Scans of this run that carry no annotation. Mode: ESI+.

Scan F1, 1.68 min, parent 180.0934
175.022 | 56; 171.154 | 84; 171.083 | 85; 167.969 | 21; 163.033 | 82; 161.057 | 71; 156.986 | 71; 152.071 | 89; 143.114 | 60; 139.036 | 95; 138.092 | 100; 138.043 | 74; 127.939 | 85; 125.030 | 10; 121.067 | 98; 117.984 | 31; 111.122 | 84; 97.990 | 84; 96.957 | 100; 84.956 | 53

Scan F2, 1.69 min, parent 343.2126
341.263 | 11; 324.270 | 6; 322.037 | 5; 317.056 | 6; 289.097 | 6; 277.902 | 5; 265.120 | 7; 263.037 | 5; 244.024 | 6; 213.114 | 6; 199.068 | 5; 187.081 | 7; 184.103 | 12; 183.100 | 100; 183.061 | 6; 183.042 | 7; 182.093 | 5; 165.055 | 5; 163.078 | 5; 155.115 | 6; 114.089 | 5; 105.031 | 6

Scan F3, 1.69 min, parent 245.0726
243.235 | 41; 236.093 | 35; 229.073 | 26; 227.171 | 27; 227.057 | 33; 223.175 | 10; 222.887 | 41; 217.078 | 80; 203.992 | 40; 202.902 | 27; 199.069 | 100; 198.083 | 24; 191.066 | 34; 184.099 | 32; 182.122 | 33; 181.049 | 37; 173.094 | 30; 169.080 | 8; 151.075 | 34; 143.104 | 24; 117.095 | 27; 111.124 | 31

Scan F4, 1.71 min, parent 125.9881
116.966 | 7; 115.959 | 28; 115.048 | 30; 115.028 | 33; 109.067 | 27; 108.984 | 12; 102.970 | 60; 101.892 | 12; 101.030 | 38; 99.063 | 11; 99.047 | 31; 98.004 | 35; 97.033 | 43; 92.020 | 12; 85.948 | 40; 84.959 | 100

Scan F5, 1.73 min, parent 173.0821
173.083 | 85; 161.054 | 52; 159.081 | 65; 157.091 | 51; 156.959 | 41; 155.110 | 54; 155.090 | 49; 155.071 | 54; 154.968 | 53; 150.019 | 100; 148.987 | 59; 138.125 | 68; 137.061 | 65; 136.047 | 62; 133.034 | 47; 127.081 | 41; 125.982 | 45; 114.090 | 47; 110.008 | 55; 96.092 | 51; 91.056 | 42; 84.960 | 45

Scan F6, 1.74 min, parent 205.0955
203.169 | 36; 189.057 | 35; 188.158 | 37; 188.068 | 100; 187.133 | 45; 187.098 | 52; 186.956 | 33; 170.094 | 32; 165.124 | 61; 165.067 | 47; 164.958 | 45; 147.060 | 36; 145.928 | 34; 143.104 | 40; 132.081 | 36; 130.067 | 72; 118.979 | 46; 118.068 | 49; 103.018 | 46; 100.984 | 46; 96.974 | 51; 81.038 | 55

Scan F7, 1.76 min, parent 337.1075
337.104 | 100; 335.175 | 28; 321.102 | 29; 309.084 | 40; 291.076 | 32; 279.284 | 27; 277.096 | 31; 268.087 | 26; 247.089 | 27; 240.085 | 28; 233.082 | 27; 229.052 | 32; 223.096 | 47; 204.046 | 32; 198.055 | 31; 189.011 | 26; 183.125 | 31; 183.097 | 27; 170.081 | 35; 163.081 | 27; 129.054 | 29; 85.104 | 27

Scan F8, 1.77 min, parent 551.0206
540.992 | 63; 528.987 | 100; 528.479 | 59; 527.500 | 45; 526.997 | 82; 519.012 | 55; 514.464 | 41; 510.485 | 46; 508.989 | 57; 451.502 | 40; 440.992 | 59; 393.011 | 71; 366.202 | 49; 353.102 | 56; 351.171 | 43; 350.176 | 60; 337.118 | 41; 319.947 | 57; 250.990 | 51; 248.004 | 62; 203.066 | 41; 181.052 | 40

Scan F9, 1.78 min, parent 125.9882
124.051 | 51; 117.037 | 41; 116.021 | 12; 116.003 | 49; 110.973 | 33; 108.092 | 50; 99.001 | 49; 97.062 | 45; 88.019 | 21; 85.033 | 58; 84.961 | 100; 79.019 | 44

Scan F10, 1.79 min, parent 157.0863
157.086 | 100; 147.071 | 40; 145.075 | 54; 142.997 | 8; 141.095 | 65; 140.007 | 39; 139.078 | 77; 138.956 | 59; 138.104 | 48; 133.057 | 51; 124.030 | 54; 116.985 | 46; 115.999 | 33; 112.967 | 43; 111.086 | 48; 97.066 | 56

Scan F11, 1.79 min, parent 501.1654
476.991 | 96; 468.127 | 74; 442.417 | 90; 417.056 | 79; 415.071 | 83; 395.065 | 71; 392.845 | 83; 367.990 | 84; 359.986 | 69; 321.137 | 97; 303.261 | 73; 302.171 | 71; 297.178 | 79; 293.130 | 83; 290.075 | 80; 265.223 | 79; 265.149 | 100; 255.029 | 80; 245.064 | 69; 211.032 | 94; 191.040 | 71; 107.085 | 74

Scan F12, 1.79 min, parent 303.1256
293.754 | 43; 282.061 | 50; 274.040 | 39; 273.895 | 35; 273.131 | 51; 259.941 | 37; 255.102 | 38; 254.067 | 39; 244.055 | 43; 239.029 | 48; 213.163 | 35; 205.059 | 45; 183.101 | 34; 182.052 | 41; 181.062 | 43; 180.076 | 37; 151.022 | 43; 141.047 | 34; 139.038 | 34; 138.066 | 40; 137.059 | 100; 136.076 | 43

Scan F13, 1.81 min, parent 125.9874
123.024 | 7; 120.044 | 32; 117.958 | 32; 114.857 | 8; 110.994 | 43; 110.979 | 27; 107.084 | 26; 106.021 | 46; 104.980 | 44; 98.001 | 44; 88.992 | 34; 84.978 | 39; 84.962 | 100

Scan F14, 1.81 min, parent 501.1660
481.064 | 81; 470.408 | 79; 461.083 | 78; 441.162 | 78; 414.066 | 68; 386.019 | 71; 379.083 | 75; 340.027 | 78; 329.266 | 69; 321.002 | 66; 319.086 | 65; 317.095 | 74; 315.156 | 68; 313.173 | 66; 299.327 | 78; 299.148 | 94; 295.096 | 100; 272.819 | 71; 226.235 | 76; 198.038 | 87; 184.099 | 66; 181.060 | 96

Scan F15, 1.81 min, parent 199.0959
199.093 | 100; 197.067 | 24; 193.126 | 25; 181.116 | 23; 181.081 | 23; 178.025 | 40; 177.945 | 30; 175.061 | 39; 170.055 | 28; 166.040 | 27; 165.098 | 28; 159.970 | 25; 158.960 | 26; 155.067 | 31; 140.959 | 27; 140.047 | 28; 137.065 | 25; 136.097 | 32; 102.125 | 24; 102.090 | 25; 99.041 | 26; 95.045 | 31

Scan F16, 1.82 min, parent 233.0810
233.080 | 100; 220.072 | 37; 215.926 | 32; 215.123 | 39; 213.073 | 37; 205.093 | 50; 199.008 | 34; 193.051 | 40; 190.071 | 43; 189.120 | 17; 183.098 | 36; 181.947 | 40; 178.086 | 42; 173.073 | 32; 168.049 | 31; 164.996 | 35; 155.067 | 14; 153.956 | 33; 151.071 | 31; 150.128 | 29; 125.991 | 47; 107.085 | 36

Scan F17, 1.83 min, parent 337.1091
337.105 | 100; 335.197 | 25; 330.984 | 15; 330.115 | 14; 309.315 | 17; 285.168 | 14; 260.098 | 25; 240.949 | 18; 223.101 | 20; 206.089 | 17; 203.015 | 18; 183.101 | 17; 181.084 | 20; 180.789 | 14; 179.068 | 30; 177.057 | 30; 169.124 | 16; 159.015 | 19; 136.074 | 20; 129.101 | 15; 124.088 | 15; 113.033 | 18

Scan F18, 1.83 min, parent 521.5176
516.506 | 49; 508.504 | 47; 507.995 | 50; 507.500 | 60; 498.998 | 58; 498.496 | 44; 490.001 | 45; 452.491 | 48; 451.992 | 46; 431.737 | 60; 365.141 | 100; 330.973 | 49; 307.016 | 42; 257.074 | 66; 249.102 | 55; 248.920 | 52; 239.124 | 42; 237.109 | 42; 227.062 | 46; 195.993 | 42; 188.983 | 50; 136.990 | 47

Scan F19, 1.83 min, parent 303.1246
285.188 | 32; 285.070 | 43; 284.697 | 40; 277.119 | 40; 268.083 | 35; 268.060 | 30; 262.172 | 36; 261.068 | 32; 257.160 | 33; 257.107 | 34; 256.886 | 32; 250.045 | 30; 247.049 | 37; 241.081 | 34; 218.078 | 37; 209.057 | 30; 205.082 | 33; 199.059 | 38; 198.105 | 37; 197.062 | 50; 137.060 | 100; 86.110 | 39

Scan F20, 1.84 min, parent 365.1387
365.140 | 100; 363.123 | 37; 346.095 | 59; 331.773 | 39; 303.154 | 34; 295.007 | 33; 289.002 | 44; 274.132 | 35; 243.142 | 36; 241.113 | 40; 233.009 | 41; 209.080 | 41; 207.056 | 33; 205.983 | 38; 205.096 | 34; 183.104 | 52; 182.092 | 34; 182.055 | 51; 181.081 | 37; 179.065 | 40; 110.069 | 38; 84.043 | 48

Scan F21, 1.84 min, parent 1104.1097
946.005 | 19; 945.044 | 21; 944.991 | 19; 943.969 | 36; 922.023 | 20; 826.059 | 21; 799.023 | 25; 791.032 | 18; 747.702 | 24; 608.386 | 22; 583.243 | 19; 581.063 | 29; 492.070 | 23; 451.100 | 25; 393.476 | 27; 239.118 | 26; 184.098 | 20; 183.124 | 24; 183.097 | 100; 182.079 | 27; 181.088 | 25; 181.052 | 32

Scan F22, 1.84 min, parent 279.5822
268.076 | 60; 261.187 | 57; 259.072 | 57; 257.023 | 57; 247.039 | 91; 244.045 | 80; 241.126 | 58; 237.039 | 89; 233.097 | 62; 232.095 | 63; 223.053 | 74; 221.036 | 60; 198.882 | 64; 195.064 | 80; 185.081 | 100; 183.063 | 57; 181.041 | 64; 178.057 | 68; 157.009 | 52; 143.004 | 64; 137.063 | 59; 123.119 | 73

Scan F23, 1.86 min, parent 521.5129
507.997 | 54; 507.501 | 89; 498.501 | 90; 498.486 | 100; 489.494 | 52; 487.683 | 55; 477.126 | 58; 442.489 | 45; 433.140 | 49; 432.925 | 55; 391.009 | 49; 388.192 | 47; 365.131 | 93; 349.986 | 56; 323.148 | 50; 321.205 | 44; 317.113 | 45; 259.088 | 48; 252.006 | 55; 223.097 | 48; 191.184 | 55; 181.060 | 61

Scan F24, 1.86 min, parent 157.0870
157.085 | 100; 141.095 | 33; 139.068 | 35; 138.062 | 37; 136.042 | 24; 135.970 | 29; 135.947 | 35; 133.981 | 38; 125.001 | 35; 121.060 | 27; 120.947 | 34; 118.036 | 41; 117.941 | 40; 116.977 | 27; 113.062 | 33; 110.031 | 37; 99.045 | 32; 98.067 | 33; 97.065 | 39; 95.051 | 38; 82.071 | 38; 81.068 | 39

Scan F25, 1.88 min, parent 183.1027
183.100 | 100; 176.986 | 5; 172.068 | 6; 172.030 | 7; 171.073 | 6; 167.112 | 5; 166.093 | 8; 165.090 | 14; 165.066 | 5; 161.967 | 9; 161.060 | 6; 160.974 | 8; 160.068 | 7; 159.972 | 13; 143.957 | 16; 141.960 | 12; 137.093 | 9; 127.975 | 10; 125.060 | 12; 99.971 | 8; 95.057 | 6; 83.050 | 5

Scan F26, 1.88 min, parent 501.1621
501.158 | 100; 484.576 | 22; 460.823 | 20; 456.310 | 22; 453.025 | 28; 406.130 | 19; 405.962 | 18; 385.660 | 23; 297.137 | 24; 293.335 | 23; 283.111 | 22; 265.139 | 22; 257.147 | 20; 239.099 | 31; 239.050 | 21; 231.038 | 25; 225.111 | 22; 207.025 | 18; 188.068 | 20; 182.095 | 18; 177.063 | 18; 143.104 | 22

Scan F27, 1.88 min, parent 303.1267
299.888 | 26; 285.108 | 25; 284.090 | 30; 273.115 | 26; 270.068 | 23; 262.055 | 30; 261.075 | 25; 260.012 | 24; 258.173 | 31; 257.080 | 26; 249.036 | 24; 243.111 | 22; 217.067 | 22; 217.026 | 23; 205.070 | 24; 187.111 | 22; 181.052 | 26; 179.076 | 23; 179.046 | 23; 158.090 | 26; 138.066 | 47; 137.060 | 100

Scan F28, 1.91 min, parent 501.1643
472.110 | 99; 432.137 | 97; 368.147 | 83; 367.143 | 72; 312.273 | 78; 303.054 | 100; 300.140 | 96; 298.212 | 74; 283.145 | 80; 280.096 | 71; 279.057 | 97; 275.065 | 80; 274.093 | 83; 267.055 | 88; 251.126 | 80; 225.037 | 86; 213.107 | 88; 213.024 | 80; 211.067 | 83; 201.015 | 72; 183.066 | 78; 131.937 | 75

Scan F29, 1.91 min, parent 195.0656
184.109 | 79; 183.058 | 17; 179.072 | 87; 177.975 | 43; 177.166 | 50; 176.967 | 27; 173.047 | 46; 171.029 | 71; 160.076 | 36; 155.067 | 86; 151.047 | 36; 145.025 | 9; 144.984 | 54; 141.971 | 69; 139.043 | 63; 136.114 | 100; 127.973 | 9; 127.034 | 77; 119.080 | 80; 93.067 | 81; 88.015 | 57

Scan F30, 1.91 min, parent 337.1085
337.108 | 100; 335.175 | 23; 321.198 | 20; 314.146 | 19; 311.194 | 19; 309.052 | 24; 301.158 | 24; 270.052 | 25; 261.107 | 20; 250.061 | 35; 237.220 | 22; 237.116 | 19; 211.021 | 20; 208.979 | 21; 195.064 | 20; 185.013 | 27; 181.087 | 29; 164.143 | 20; 154.082 | 25; 151.105 | 21; 133.022 | 19; 87.034 | 21

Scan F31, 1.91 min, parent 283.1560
283.153 | 100; 266.181 | 25; 265.136 | 24; 261.075 | 24; 259.075 | 35; 251.060 | 28; 248.076 | 25; 245.088 | 26; 237.076 | 25; 223.094 | 26; 204.057 | 26; 195.078 | 27; 181.164 | 29; 177.018 | 27; 167.052 | 25; 145.049 | 27; 139.111 | 24; 129.129 | 32; 117.097 | 33; 109.065 | 37; 107.089 | 26; 85.104 | 31

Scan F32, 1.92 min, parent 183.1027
183.102 | 100; 171.037 | 10; 168.031 | 10; 167.108 | 9; 166.104 | 9; 165.093 | 14; 161.969 | 12; 159.969 | 23; 156.137 | 19; 152.058 | 10; 141.959 | 22; 140.041 | 10; 138.045 | 11; 128.036 | 10; 127.975 | 9; 125.060 | 13; 123.049 | 11; 113.963 | 12; 109.097 | 9; 98.972 | 10; 97.967 | 15; 95.084 | 9

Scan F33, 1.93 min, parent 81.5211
79.017 | 100

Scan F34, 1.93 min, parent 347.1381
345.307 | 15; 339.129 | 24; 338.078 | 16; 331.169 | 17; 302.074 | 16; 248.095 | 18; 247.099 | 21; 237.180 | 17; 222.043 | 17; 217.071 | 18; 186.088 | 30; 185.081 | 100; 178.060 | 21; 170.056 | 19; 164.130 | 18; 155.062 | 20; 154.058 | 20; 153.055 | 36; 147.985 | 27; 146.076 | 18; 132.956 | 16; 111.042 | 17

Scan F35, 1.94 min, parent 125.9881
124.044 | 41; 124.028 | 56; 120.982 | 16; 116.974 | 40; 115.041 | 52; 110.023 | 44; 101.031 | 24; 84.961 | 100

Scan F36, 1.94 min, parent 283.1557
283.155 | 100; 280.182 | 19; 265.147 | 28; 261.068 | 30; 253.015 | 16; 246.096 | 17; 227.053 | 18; 225.238 | 19; 225.109 | 19; 224.100 | 17; 224.047 | 22; 215.015 | 19; 209.108 | 17; 189.094 | 22; 178.023 | 22; 173.026 | 16; 137.021 | 17; 116.068 | 19; 113.107 | 16; 109.108 | 20; 109.059 | 19; 89.062 | 20

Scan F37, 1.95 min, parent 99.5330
97.030 | 100; 88.021 | 73; 79.017 | 96

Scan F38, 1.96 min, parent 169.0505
169.049 | 100; 167.042 | 30; 159.045 | 28; 159.028 | 31; 151.081 | 64; 146.038 | 38; 141.058 | 30; 140.953 | 28; 136.053 | 27; 133.064 | 30; 130.014 | 42; 128.991 | 38; 128.023 | 33; 127.039 | 27; 122.030 | 44; 121.025 | 32; 119.015 | 33; 117.024 | 31; 109.065 | 30; 109.026 | 27; 91.051 | 28; 87.965 | 39

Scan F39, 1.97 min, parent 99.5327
97.029 | 84; 88.023 | 97; 79.030 | 13; 79.012 | 100

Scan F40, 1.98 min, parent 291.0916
291.090 | 51; 288.055 | 31; 273.000 | 22; 270.124 | 25; 269.065 | 26; 268.964 | 24; 251.126 | 28; 250.089 | 31; 248.035 | 27; 247.966 | 24; 233.985 | 27; 181.052 | 23; 177.058 | 23; 169.060 | 25; 169.039 | 26; 163.003 | 23; 139.039 | 100; 125.059 | 24; 123.042 | 35; 107.089 | 22; 97.031 | 24; 95.051 | 25

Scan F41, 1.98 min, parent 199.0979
199.096 | 100; 189.008 | 50; 184.045 | 65; 183.105 | 56; 179.062 | 60; 176.973 | 55; 176.055 | 55; 167.042 | 52; 159.063 | 56; 159.030 | 49; 158.954 | 54; 155.107 | 47; 155.072 | 89; 153.020 | 46; 140.986 | 52; 138.041 | 63; 134.939 | 51; 123.046 | 52; 116.979 | 51; 99.041 | 52; 98.057 | 48; 82.062 | 47

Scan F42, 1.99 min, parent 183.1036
183.102 | 100; 169.039 | 6; 165.092 | 17; 161.975 | 7; 161.042 | 7; 159.969 | 12; 155.108 | 9; 141.962 | 13; 137.021 | 8; 133.025 | 7; 127.045 | 7; 125.061 | 23; 123.119 | 7; 123.048 | 7; 121.098 | 8; 108.136 | 7; 99.043 | 8; 97.993 | 7; 97.969 | 11; 97.064 | 11; 95.084 | 7; 93.073 | 6

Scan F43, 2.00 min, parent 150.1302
150.129 | 100; 147.042 | 8; 139.053 | 4; 139.003 | 2; 138.041 | 7; 135.105 | 13; 134.099 | 7; 132.002 | 14; 131.040 | 7; 128.018 | 7; 127.991 | 13; 126.978 | 4; 121.027 | 4; 120.031 | 7; 118.971 | 7; 118.049 | 7; 113.966 | 7; 110.010 | 5; 109.979 | 2; 105.035 | 5; 88.013 | 5

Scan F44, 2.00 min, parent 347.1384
345.281 | 6; 327.071 | 6; 325.112 | 6; 293.066 | 6; 273.102 | 7; 270.094 | 10; 268.070 | 7; 257.972 | 6; 241.050 | 10; 232.062 | 7; 221.041 | 7; 204.853 | 6; 200.080 | 7; 195.070 | 6; 185.081 | 100; 184.902 | 6; 183.098 | 6; 170.993 | 7; 154.063 | 10; 153.056 | 17; 125.063 | 11; 123.044 | 6

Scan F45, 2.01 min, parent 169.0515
169.050 | 100; 160.041 | 20; 153.049 | 26; 152.051 | 14; 151.110 | 24; 151.079 | 27; 150.063 | 25; 147.038 | 17; 146.999 | 22; 141.054 | 42; 137.968 | 18; 135.062 | 28; 133.974 | 25; 129.059 | 19; 123.039 | 19; 113.974 | 14; 113.054 | 23; 109.067 | 27; 109.027 | 18; 105.072 | 26; 84.956 | 15; 81.072 | 17

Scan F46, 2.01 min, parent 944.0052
901.281 | 86; 801.467 | 100; 619.313 | 75; 609.118 | 69; 586.131 | 77; 580.119 | 77; 579.141 | 83; 529.170 | 80; 501.599 | 80; 497.081 | 86; 479.887 | 85; 452.043 | 72; 444.065 | 86; 427.991 | 85; 377.001 | 85; 345.144 | 78; 315.132 | 86; 299.982 | 98; 268.057 | 86; 255.033 | 65; 196.005 | 83; 109.027 | 71

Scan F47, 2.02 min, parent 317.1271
299.110 | 50; 293.063 | 38; 282.111 | 48; 281.104 | 55; 272.192 | 43; 265.065 | 45; 263.118 | 37; 263.090 | 53; 251.047 | 36; 239.103 | 43; 227.091 | 45; 210.080 | 40; 209.075 | 60; 208.071 | 39; 201.001 | 38; 197.082 | 100; 194.055 | 84; 185.075 | 35; 167.074 | 64; 150.058 | 42; 149.058 | 44; 139.004 | 35

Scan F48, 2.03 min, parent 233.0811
225.112 | 82; 220.076 | 100; 217.139 | 68; 216.032 | 62; 211.062 | 74; 209.080 | 66; 207.059 | 60; 202.101 | 65; 202.044 | 99; 199.093 | 83; 195.045 | 73; 191.016 | 75; 167.055 | 73; 158.928 | 87; 156.979 | 78; 151.076 | 65; 151.013 | 77; 147.040 | 92; 144.075 | 68; 138.008 | 92; 106.037 | 88; 94.954 | 64

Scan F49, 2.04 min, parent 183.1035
183.101 | 100; 167.100 | 7; 166.978 | 8; 165.092 | 18; 159.028 | 8; 155.124 | 9; 155.075 | 7; 141.960 | 14; 137.094 | 11; 133.028 | 8; 131.976 | 8; 127.978 | 8; 126.062 | 11; 126.038 | 7; 125.060 | 12; 123.084 | 23; 116.968 | 8; 113.963 | 11; 99.077 | 7; 99.046 | 14; 97.967 | 14; 83.053 | 8

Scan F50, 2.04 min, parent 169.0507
169.050 | 100; 167.073 | 12; 165.047 | 20; 160.056 | 14; 158.041 | 16; 151.078 | 12; 147.051 | 14; 146.064 | 18; 143.102 | 14; 142.061 | 12; 141.988 | 12; 141.057 | 18; 137.021 | 13; 131.049 | 14; 126.031 | 14; 122.841 | 16; 113.056 | 12; 111.042 | 29; 103.981 | 15; 97.033 | 17; 95.088 | 15; 88.968 | 16

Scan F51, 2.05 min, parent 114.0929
114.093 | 100; 101.001 | 6; 97.064 | 15

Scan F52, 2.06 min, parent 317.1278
281.102 | 100; 273.082 | 29; 267.052 | 34; 263.087 | 52; 250.081 | 31; 235.161 | 29; 235.088 | 27; 227.093 | 84; 225.075 | 31; 218.072 | 28; 209.077 | 86; 206.086 | 27; 205.082 | 29; 197.082 | 81; 194.063 | 56; 187.103 | 28; 183.095 | 27; 182.058 | 38; 179.032 | 27; 139.991 | 27; 115.037 | 29; 91.041 | 27

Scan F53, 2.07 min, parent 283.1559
281.146 | 71; 272.070 | 100; 265.149 | 70; 264.109 | 81; 257.058 | 84; 253.056 | 77; 247.092 | 73; 225.147 | 78; 224.097 | 86; 223.101 | 76; 205.173 | 63; 200.054 | 78; 185.091 | 76; 179.070 | 81; 177.023 | 63; 160.091 | 62; 158.013 | 84; 137.133 | 81; 121.102 | 80; 107.085 | 100; 103.036 | 70; 89.058 | 68

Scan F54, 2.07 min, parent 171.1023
171.100 | 100; 161.049 | 37; 160.056 | 36; 159.075 | 45; 153.093 | 33; 153.074 | 36; 152.029 | 38; 148.022 | 38; 147.988 | 41; 142.056 | 35; 137.063 | 37; 137.015 | 45; 130.123 | 42; 125.016 | 33; 115.020 | 35; 113.961 | 31; 111.038 | 45; 107.083 | 33; 99.080 | 33; 99.039 | 43; 97.993 | 58; 88.957 | 34

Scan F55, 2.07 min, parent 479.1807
441.133 | 26; 381.205 | 25; 380.099 | 24; 351.145 | 24; 317.124 | 38; 311.046 | 24; 299.113 | 35; 293.127 | 24; 281.104 | 100; 251.093 | 64; 227.092 | 77; 223.094 | 57; 221.086 | 33; 209.083 | 58; 197.082 | 47; 194.060 | 31; 185.082 | 53; 184.074 | 25; 183.063 | 23; 178.060 | 33; 167.066 | 44; 97.027 | 23

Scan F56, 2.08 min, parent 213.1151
211.047 | 63; 195.104 | 100; 195.070 | 63; 193.065 | 67; 192.062 | 60; 185.083 | 69; 177.081 | 59; 177.012 | 65; 173.089 | 60; 168.059 | 67; 168.039 | 68; 167.101 | 61; 167.062 | 73; 163.071 | 59; 155.068 | 72; 153.024 | 80; 138.045 | 87; 135.076 | 59; 107.048 | 67; 99.011 | 77; 92.058 | 75; 84.961 | 59

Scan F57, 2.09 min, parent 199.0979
199.099 | 53; 183.108 | 29; 182.092 | 25; 181.127 | 27; 181.087 | 100; 180.116 | 25; 177.033 | 34; 176.986 | 32; 176.063 | 29; 165.088 | 27; 156.979 | 25; 154.023 | 25; 153.088 | 42; 149.960 | 30; 149.055 | 30; 141.005 | 26; 139.076 | 28; 137.102 | 32; 99.043 | 30; 95.049 | 51; 93.011 | 25; 79.054 | 27

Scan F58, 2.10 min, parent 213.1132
213.111 | 100; 211.033 | 24; 202.058 | 32; 195.125 | 30; 195.103 | 37; 181.046 | 27; 176.110 | 31; 173.065 | 32; 170.091 | 26; 169.088 | 37; 155.139 | 28; 153.093 | 63; 145.015 | 32; 138.971 | 29; 129.049 | 31; 125.985 | 40; 124.974 | 23; 123.044 | 26; 110.977 | 32; 109.031 | 24; 99.118 | 31; 86.075 | 32

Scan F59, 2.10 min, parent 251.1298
235.207 | 76; 235.084 | 64; 233.008 | 68; 231.050 | 89; 229.088 | 100; 228.089 | 72; 226.987 | 75; 225.052 | 69; 224.145 | 69; 208.991 | 65; 193.101 | 61; 191.043 | 68; 183.087 | 72; 168.059 | 68; 155.114 | 60; 139.041 | 80; 133.006 | 70; 123.041 | 64; 115.000 | 86; 110.971 | 70; 109.065 | 76; 95.047 | 65

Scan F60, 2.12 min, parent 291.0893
291.087 | 71; 254.083 | 31; 247.033 | 21; 240.048 | 28; 239.016 | 36; 235.167 | 26; 225.112 | 23; 225.069 | 27; 207.071 | 21; 205.116 | 28; 203.021 | 21; 191.030 | 25; 179.110 | 23; 176.967 | 22; 165.058 | 26; 161.057 | 22; 153.057 | 27; 139.038 | 100; 129.063 | 26; 123.044 | 44; 119.091 | 28; 98.065 | 24

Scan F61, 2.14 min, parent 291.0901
291.092 | 43; 280.067 | 41; 271.129 | 35; 263.021 | 37; 259.063 | 34; 239.053 | 69; 229.082 | 36; 196.928 | 35; 194.054 | 37; 189.054 | 56; 189.019 | 34; 187.138 | 39; 184.028 | 40; 181.060 | 40; 165.056 | 69; 158.098 | 33; 157.101 | 37; 139.038 | 100; 123.044 | 57; 121.061 | 35; 119.093 | 34; 85.031 | 34

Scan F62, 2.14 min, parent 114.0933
114.091 | 100; 97.080 | 14; 95.053 | 10; 87.056 | 8

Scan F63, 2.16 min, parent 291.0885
291.090 | 44; 280.059 | 26; 273.020 | 21; 261.069 | 21; 260.038 | 24; 249.068 | 24; 240.052 | 21; 229.091 | 20; 223.088 | 40; 207.067 | 20; 192.038 | 27; 185.080 | 33; 183.010 | 20; 181.057 | 21; 176.076 | 29; 174.070 | 25; 163.068 | 23; 139.040 | 100; 136.079 | 22; 125.057 | 21; 123.046 | 44; 119.083 | 26

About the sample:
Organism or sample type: Homo sapiens
MS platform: maXis
Time: 4 months after first collection (Time2)
Material: phone surface swab
Extract: ethanol-water (1:1)
Method: maXis Impact, ESI positive
Dataset: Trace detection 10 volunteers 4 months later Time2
